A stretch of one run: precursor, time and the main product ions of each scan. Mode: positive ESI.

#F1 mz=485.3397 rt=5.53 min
59.0626:124 88.1132:13 219.0624:12 301.1534:24 427.3192:8 467.3313:17 467.3474:57 485.3410:999

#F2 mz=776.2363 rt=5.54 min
73.0482:6 147.0639:14 149.0434:10 167.0559:6 184.0734:10 207.0311:15 221.0831:16 223.0633:80 266.9994:56 281.0517:197 297.0836:87 315.0967:11 341.0176:161 355.0706:432 371.1023:528 389.1143:40 415.0410:33 429.0898:272 445.1217:307 503.1094:207 519.1390:74 571.4773:7 593.4531:75 717.4495:84 725.1662:12 741.2000:233 773.7612:9 776.2360:999

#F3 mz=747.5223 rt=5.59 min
184.0715:170 300.1683:25 301.1401:999 451.3695:30 452.3853:14 469.3648:576 479.2840:15 575.4961:84 575.5177:47 682.4776:19 683.4692:24 683.5116:14 689.5596:383 689.6063:44 730.5519:14 741.5167:29 741.5568:66 742.5388:14 742.5815:11 747.5216:700

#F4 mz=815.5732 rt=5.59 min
184.0712:114 219.1730:709 233.1874:340 362.1789:24 616.2172:18 632.4521:18 643.4642:89 643.4926:37 644.4769:23 686.4077:21 730.5633:30 742.4565:17 752.5114:20 752.5357:20 753.5165:20 756.4665:36 757.5349:56 767.4499:134 768.4623:21 769.4785:34 798.5366:139 798.5767:49 802.5276:60 802.5650:23 803.5296:40 803.5532:44 804.5541:999 805.5688:100

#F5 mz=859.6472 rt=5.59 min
59.0633:19 184.0725:13 301.1460:14 413.2647:999 451.3862:23 469.3550:185 776.5226:18 826.5309:15

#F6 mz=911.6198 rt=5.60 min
435.1848:8 447.3665:7 457.2208:5 516.3000:6 516.3189:9 517.3057:31 538.3092:7 633.1887:6 633.4420:12 643.4634:33 651.5286:11 753.5078:6 767.4427:12 767.4661:25 769.4865:14 770.4593:9 780.5671:5 826.5460:222 826.6007:8 827.5488:18 828.5642:9 829.5525:11 853.5693:16 867.5004:24 867.5416:66 880.5197:10 893.5929:6 911.6151:999

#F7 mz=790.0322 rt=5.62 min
146.9807:25 184.0730:184 185.0754:30 569.4422:41 569.4692:19 570.4451:43 607.4762:30 607.4886:47 643.4696:67 644.4618:49 693.4630:45 694.4578:59 730.5262:27 730.5624:52 731.4651:49 731.5409:999 732.5231:53 732.5561:179 752.5245:526 753.5205:463 754.5287:33 767.4437:38 767.4838:28 768.4656:80 772.5793:17 777.5029:17 777.5194:17 790.0340:392

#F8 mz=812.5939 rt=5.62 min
184.0726:140 601.5189:72 601.5454:13 619.5403:16 623.5201:15 627.5316:24 627.5726:11 629.4998:18 693.4598:14 752.5059:56 752.5481:26 753.5163:23 754.5403:999 780.5312:19 794.6004:12 794.6309:16 795.5383:21 804.5592:140

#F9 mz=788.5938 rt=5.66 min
184.0719:122 730.5365:999 771.5458:10 788.5883:667

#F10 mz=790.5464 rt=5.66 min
184.0708:26 185.0754:6 219.1708:7 430.2727:12 481.2328:19 595.4813:10 601.5180:138 607.4624:37 619.4603:11 621.4877:20 621.5155:8 703.5712:7 719.4500:9 731.4063:8 731.4579:24 731.5344:18 732.5491:126 743.4856:17 754.5067:9 772.5681:12 773.5250:20 773.5514:11 778.5413:102 778.5833:14 780.5562:6 781.5615:20 782.5573:6 790.5391:999

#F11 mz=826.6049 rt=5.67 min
184.0724:106 621.4891:75 643.4706:775 767.4661:999 808.5873:321 823.8972:33

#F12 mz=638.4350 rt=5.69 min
88.1117:118 223.0489:26 271.2099:29 279.1100:27 321.0390:15 335.1738:30 397.0595:14 453.1096:14 453.1246:36 509.1864:234 565.2155:15 565.2535:112 621.3112:999 638.4315:903

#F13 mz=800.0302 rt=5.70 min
125.0029:46 184.0702:753 219.1635:30 219.1738:130 391.2644:54 476.3361:135 518.3312:70 595.4858:17 597.4747:17 659.4970:53 729.4680:148 756.5596:522 779.5525:76 782.6411:96 782.6786:19 783.4902:153 783.5133:29 783.5461:86 784.5424:58 800.0354:999

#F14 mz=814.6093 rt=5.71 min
184.0726:112 756.5561:999 814.6073:221

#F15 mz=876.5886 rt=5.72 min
671.5049:46 693.4870:957 817.4811:999

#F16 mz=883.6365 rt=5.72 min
100.1119:51 184.0728:19 219.1730:6 220.1804:7 317.1501:8 446.1689:10 664.3156:16 665.3291:12 756.5643:16 779.5367:6 780.5758:6 781.5545:27 781.5817:6 782.5607:142 783.5771:6 796.5657:11 802.6041:6 825.5730:7 866.5298:7 880.7073:5 880.7869:5 883.6315:999

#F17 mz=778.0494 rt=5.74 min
146.9814:103 184.0736:31 573.4911:186 595.4714:759 719.4656:999 776.0617:38

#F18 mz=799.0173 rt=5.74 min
124.9964:106 149.0237:173 184.0744:999 391.2799:628 391.3044:234 392.2752:141 496.3255:158 496.3523:105 621.5069:59 739.5004:129 745.6040:129 762.6344:131 779.5516:66 780.5411:198 794.5167:600

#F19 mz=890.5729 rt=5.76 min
184.0725:66 185.0760:16 327.2882:41 610.3292:10 613.5231:972 808.5273:11 828.5057:10 831.5814:126 832.5823:999 873.5568:196

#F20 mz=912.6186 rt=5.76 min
184.0732:70 852.5468:21 854.5752:999 912.6186:424

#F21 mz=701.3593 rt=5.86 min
104.1048:18 119.0836:19 125.0004:20 184.0724:999 267.2727:21 353.2607:33 414.3275:82 415.3210:27 416.3326:36 549.3865:31 550.4169:44 550.4324:31 641.4655:33 683.5688:34 684.4731:71 684.4922:60 684.5220:20

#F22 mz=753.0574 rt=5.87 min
146.9830:20 184.0718:363 524.3123:18 542.4933:120 543.4922:21 595.4565:20 597.4750:10 597.5019:10 619.4765:128 666.4894:251 667.4734:24 667.4951:14 668.4906:12 703.5760:849 704.5802:50 706.5584:12 719.4877:16 725.5594:999 726.5677:128 727.5630:53 743.4484:49 743.4772:84 753.0540:248

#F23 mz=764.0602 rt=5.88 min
124.9991:15 184.0722:757 185.0775:54 503.2963:11 542.4955:47 552.5179:14 579.5316:36 579.5568:17 619.4623:29 622.5000:28 623.4759:13 623.4986:58 666.4821:131 667.4726:30 687.5691:30 703.5743:999 704.5099:38 704.5805:897 705.5855:398 706.5186:18 706.5524:157 725.5592:445 726.5608:100 734.0305:22 734.0590:58 734.5250:20 743.4683:52 764.0500:422

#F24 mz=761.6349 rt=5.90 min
184.0722:223 703.5768:999

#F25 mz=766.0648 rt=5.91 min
146.9802:26 184.0720:317 185.0766:12 542.4953:102 543.5049:15 561.4832:29 583.4737:149 621.4678:11 622.4928:20 625.5204:47 645.4899:97 646.4983:15 666.4834:226 667.4901:66 668.5036:17 703.5729:745 704.5775:63 706.5654:19 707.4608:160 707.5399:53 708.5441:29 725.5555:999 726.5618:237 727.5622:80 746.4714:22 756.5587:21 757.5623:20 766.0601:210

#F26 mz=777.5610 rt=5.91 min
184.0726:999 185.0751:56 542.4863:92 542.5097:38 543.4949:80 645.4794:128 646.4889:113 666.4824:181 667.4752:36 667.4996:86 703.5844:39 725.5620:896 726.5605:714 727.5608:53 756.5510:569 757.5489:76 763.0547:47 769.4849:157 769.5565:39 770.4813:107 775.0511:45

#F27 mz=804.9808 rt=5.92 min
146.9808:101 184.0729:502 185.0754:44 599.5051:191 600.5125:56 621.4847:971 622.4885:392 703.5751:42 745.4797:999 746.4811:532 746.5613:82 782.5750:169 783.5743:125 784.5807:125 785.5823:65

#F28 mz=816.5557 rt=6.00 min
184.0725:30 185.0770:6 611.5042:8 633.4851:112 757.4814:119 757.5615:28 758.5646:230 769.4727:6 804.5573:32 813.9534:5 816.5580:999

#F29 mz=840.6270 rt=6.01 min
184.0720:116 657.4866:48 781.4807:56 782.5711:999

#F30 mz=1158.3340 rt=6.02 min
184.0732:13 667.4852:34 726.5880:27 751.5714:48 751.5971:27 752.5551:81 752.6016:18 754.5338:201 754.5737:18 755.5383:121 778.5162:28 778.5724:74 779.5368:18 779.5502:123 782.5498:68 804.5374:39 804.5681:62 805.5371:62 805.5587:28 805.6027:28 828.5532:19 828.5708:63 828.6089:38 830.5602:38 830.5968:19 856.5592:29 1096.4498:11 1158.3323:999

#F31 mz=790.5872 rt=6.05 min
184.0728:160 369.3530:130 404.3893:60 607.4720:11 649.5148:14 731.4669:13 732.5573:999 751.5781:21 752.5814:16 790.5872:524

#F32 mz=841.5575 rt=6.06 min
184.0730:92 185.0785:11 671.5023:19 751.5737:25 769.4767:17 782.4888:13 782.5717:72 783.5775:999 795.4964:20 828.5588:123 829.5604:17 841.5549:136

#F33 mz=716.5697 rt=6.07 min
124.9961:5 184.0727:139 185.0783:8 252.2795:14 264.2698:50 272.2470:6 506.4897:7 506.5146:19 518.4949:94 520.4879:10 536.5128:144 554.4944:9 554.5110:6 575.5269:9 609.2599:18 698.5582:310 699.4374:36 714.2632:5 714.2802:8 716.5637:999

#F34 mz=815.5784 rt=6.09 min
184.0729:148 185.0767:10 806.5757:999 807.5773:940 808.5800:65 815.5889:67

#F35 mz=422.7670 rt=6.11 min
71.0818:10 86.0958:19 125.0010:37 133.0300:21 162.9525:11 163.0162:28 191.0347:11 192.0477:14 231.0646:33 271.0966:27 295.1938:71 367.1947:999 368.2090:24 419.2614:94 422.7644:303

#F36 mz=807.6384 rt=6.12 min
86.0971:48 124.9992:108 184.0720:999 184.8566:77 184.9629:52 185.0739:386 496.3393:39 497.3434:44 551.3310:28 624.5034:30 805.0001:299

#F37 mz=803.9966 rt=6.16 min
124.9986:10 184.0728:540 185.0759:55 219.1706:11 621.4860:159 745.4769:175 758.5711:37 780.5618:18 782.5720:764 783.5719:999 784.5797:352

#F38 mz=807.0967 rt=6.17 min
86.0973:40 124.9998:90 166.0626:18 184.0727:999 184.9617:18 185.0751:171 496.3402:29 550.3283:15 804.0010:39 805.0010:66 805.5965:13

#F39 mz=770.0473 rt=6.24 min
146.9798:23 184.0728:321 185.0760:18 575.4901:25 576.5110:12 597.4865:88 598.4913:76 721.4781:125 722.4834:90 758.5690:999 759.5746:780 760.5801:42 760.6091:11

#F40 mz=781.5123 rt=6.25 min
146.9815:100 184.0730:656 575.5071:55 576.5103:180 597.4849:183 598.4888:673 621.4879:120 721.4819:200 722.4841:904 745.4852:173 758.5741:999 759.5805:173 760.5792:93 761.5827:79

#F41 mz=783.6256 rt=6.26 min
86.0971:38 124.9995:90 184.0724:999 184.9613:50 185.0748:402 496.3394:37 497.3438:47 527.3337:23 781.0781:189

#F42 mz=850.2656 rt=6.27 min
73.0471:6 149.0548:9 184.0748:34 221.0749:6 221.0917:6 223.0649:30 266.9968:30 281.0491:83 297.0811:44 341.0105:42 341.0263:48 355.0730:414 371.1023:291 429.0818:116 429.1029:67 445.1183:225 503.0881:28 503.1120:36 503.1364:12 519.1257:39 577.1196:21 815.1970:71 815.2196:37 815.2468:104 850.2531:999

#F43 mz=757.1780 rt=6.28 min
124.9965:16 145.1003:15 184.0724:999 185.0699:83 185.0780:22 496.3453:48 575.5076:60 615.5087:69 616.5566:81

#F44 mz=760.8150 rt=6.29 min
86.0969:36 124.9994:84 184.0723:999 185.0749:585 186.0767:375 497.3436:31 498.3468:30 577.5114:21 758.1556:160

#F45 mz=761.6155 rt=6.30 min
124.9992:33 184.0727:999 185.0757:564 186.0772:441 187.0801:66 759.1510:89

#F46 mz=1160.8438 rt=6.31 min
184.0722:91 597.4799:15 597.4988:11 598.4828:16 598.5098:13 621.4915:25 721.4814:79 722.4774:44 745.4658:11 745.4949:34 758.5715:642 759.5776:316 760.5970:12 780.5511:999 781.5582:509 782.5701:393 783.5775:162 784.5922:47 804.5551:431 805.5528:208 806.5754:71 1160.8442:553

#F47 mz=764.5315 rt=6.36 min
327.2893:12 340.2864:11 579.5360:999 623.5054:756 764.5349:821

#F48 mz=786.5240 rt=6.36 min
124.9991:58 184.0723:999 185.0751:555 186.0768:295 784.0842:148

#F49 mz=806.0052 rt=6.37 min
86.0972:13 124.9998:20 146.9802:29 184.0726:999 185.0761:41 601.5240:86 622.4808:16 623.5023:361 746.4908:13 747.4982:469 747.5757:25 780.5605:32 781.5483:18 784.5880:733 785.5903:989 786.5907:347 804.0005:22 804.0394:10

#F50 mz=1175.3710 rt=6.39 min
184.0716:112 624.5216:13 746.5629:41 746.5966:20 747.4958:24 747.5272:14 747.5743:36 748.5242:25 758.5711:303 759.5647:80 760.5868:24 780.5602:166 781.5502:122 782.5709:154 783.5729:28 784.5784:999 785.5927:379 786.5857:86 806.5707:281 807.5687:304 808.5858:341 809.5773:19 809.6044:24 1175.3566:275

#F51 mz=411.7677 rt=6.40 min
86.0947:13 86.1015:13 110.9777:15 124.9986:24 162.9423:32 163.0156:18 319.1960:999 320.1907:76 321.2109:169 321.2327:13 345.2082:226 345.2284:32 411.7722:330

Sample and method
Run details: run type: pooled QC
Study: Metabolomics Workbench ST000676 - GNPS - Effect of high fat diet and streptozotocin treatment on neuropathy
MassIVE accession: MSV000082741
